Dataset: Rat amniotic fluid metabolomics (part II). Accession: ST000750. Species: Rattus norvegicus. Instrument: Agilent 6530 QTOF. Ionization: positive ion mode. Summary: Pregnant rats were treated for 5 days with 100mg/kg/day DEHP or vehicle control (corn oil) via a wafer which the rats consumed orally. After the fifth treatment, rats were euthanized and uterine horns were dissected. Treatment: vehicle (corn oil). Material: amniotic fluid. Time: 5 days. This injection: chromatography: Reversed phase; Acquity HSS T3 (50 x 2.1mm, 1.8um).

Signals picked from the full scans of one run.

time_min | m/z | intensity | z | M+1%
0.08 | 130.002 | 2.2e3 | - | -
0.17 | 130.002 | 2.2e3 | - | -
0.23 | 130.005 | 2.4e3 | - | -
0.30 | 130.002 | 2.6e3 | - | -
0.33 | 126.086 | 2.4e3 | - | -
0.34 | 143.997 | 2.5e3 | - | -
0.43 | 130.007 | 2.3e3 | - | -
0.45 | 184.986 | 2.1e3 | - | -
0.48 | 99.980 | 3.0e3 | - | -
0.49 | 141.005 | 5.9e3 | - | -
0.49 | 143.002 | 3.2e3 | - | -
0.49 | 169.045 | 2.5e3 | - | -
0.49 | 224.990 | 1.1e4 | - | -
0.49 | 128.019 | 8.8e3 | - | -
0.49 | 149.953 | 8.5e3 | - | -
0.49 | 251.160 | 8.4e3 | - | -
0.49 | 66.019 | 6.5e3 | - | -
0.49 | 114.988 | 5.9e3 | - | -
0.49 | 68.983 | 5.2e3 | - | -
0.49 | 142.032 | 4.9e3 | - | -
0.49 | 89.107 | 4.9e3 | - | -
0.49 | 156.015 | 2.3e3 | - | -
0.50 | 225.988 | 1.1e4 | - | -
0.50 | 265.016 | 5.9e3 | - | -
0.50 | 72.081 | 5.5e3 | - | -
0.50 | 151.950 | 4.9e3 | 1 | 19
0.50 | 152.145 | 2.3e3 | - | -
0.50 | 268.948 | 2.2e3 | - | -
0.51 | 129.138 | 1.2e4 | - | -
0.51 | 129.102 | 1.1e4 | - | -
0.51 | 115.086 | 9.3e3 | - | -
0.51 | 70.065 | 3.6e3 | - | -
0.52 | 237.070 | 9.7e3 | - | -
0.52 | 64.016 | 8.2e3 | - | -
0.52 | 305.057 | 7.9e3 | - | -
0.52 | 405.158 | 4.0e3 | - | -
0.53 | 272.945 | 1.3e4 | - | -
0.53 | 155.079 | 1.1e4 | - | -
0.53 | 373.045 | 1.0e4 | - | -
0.53 | 509.019 | 1.0e4 | - | -
0.53 | 473.145 | 8.1e3 | - | -
0.53 | 204.957 | 7.7e3 | - | -
0.53 | 609.120 | 7.3e3 | - | -
0.53 | 441.033 | 6.9e3 | - | -
0.53 | 541.132 | 6.7e3 | - | -
0.53 | 644.995 | 6.6e3 | - | -
0.53 | 340.932 | 6.6e3 | - | -
0.53 | 677.105 | 4.4e3 | - | -
0.53 | 777.205 | 2.3e3 | - | -
0.54 | 563.127 | 1.4e4 | 1 | 21
0.54 | 177.060 | 1.2e4 | - | -
0.54 | 313.036 | 1.0e4 | - | -
0.54 | 343.026 | 9.7e3 | - | -
0.54 | 699.100 | 9.4e3 | - | -
0.54 | 408.920 | 8.9e3 | - | -
0.54 | 906.828 | 8.1e3 | - | -
0.54 | 476.907 | 5.2e3 | - | -
0.54 | 612.886 | 4.3e3 | - | -
0.54 | 245.048 | 4.3e3 | - | -
0.54 | 680.872 | 3.3e3 | - | -
0.54 | 275.036 | 2.6e3 | - | -
0.54 | 446.889 | 7.3e3 | - | -
0.54 | 174.938 | 5.2e3 | - | -
0.54 | 106.950 | 4.2e3 | - | -
0.54 | 799.205 | 2.7e3 | - | -
0.56 | 573.245 | 1.3e4 | 1 | 37
0.56 | 207.049 | 1.2e4 | - | -
0.56 | 663.225 | 1.2e4 | - | -
0.56 | 249.034 | 9.7e3 | - | -
0.56 | 673.344 | 8.7e3 | - | -
0.56 | 402.825 | 8.6e3 | - | -
0.56 | 400.828 | 8.5e3 | - | -
0.56 | 342.867 | 8.0e3 | - | -
0.56 | 641.230 | 7.9e3 | - | -
0.56 | 731.212 | 6.4e3 | - | -
0.56 | 274.881 | 6.3e3 | - | -
0.56 | 443.125 | 6.3e3 | - | -
0.56 | 344.867 | 5.2e3 | - | -
0.56 | 468.813 | 4.9e3 | - | -
0.56 | 809.317 | 4.4e3 | - | -
0.56 | 709.218 | 4.4e3 | - | -
0.57 | 196.864 | 7.7e3 | - | -
0.57 | 198.860 | 7.7e3 | - | -
0.57 | 138.905 | 6.6e3 | - | -
0.57 | 254.823 | 6.3e3 | - | -
0.57 | 96.921 | 5.8e3 | - | -
0.57 | 140.902 | 4.9e3 | - | -
0.57 | 450.753 | 4.5e3 | - | -
0.57 | 324.806 | 4.4e3 | - | -
0.57 | 380.769 | 3.4e3 | - | -
0.57 | 452.749 | 3.3e3 | - | -
0.57 | 508.712 | 3.0e3 | - | -
0.57 | 98.918 | 2.8e3 | - | -
0.57 | 200.859 | 2.6e3 | - | -
0.58 | 152.066 | 8.6e3 | - | -
0.58 | 256.820 | 7.9e3 | - | -
0.58 | 382.766 | 5.2e3 | - | -
0.58 | 258.817 | 3.4e3 | - | -
0.58 | 384.763 | 2.9e3 | - | -
0.58 | 568.668 | 2.6e3 | - | -
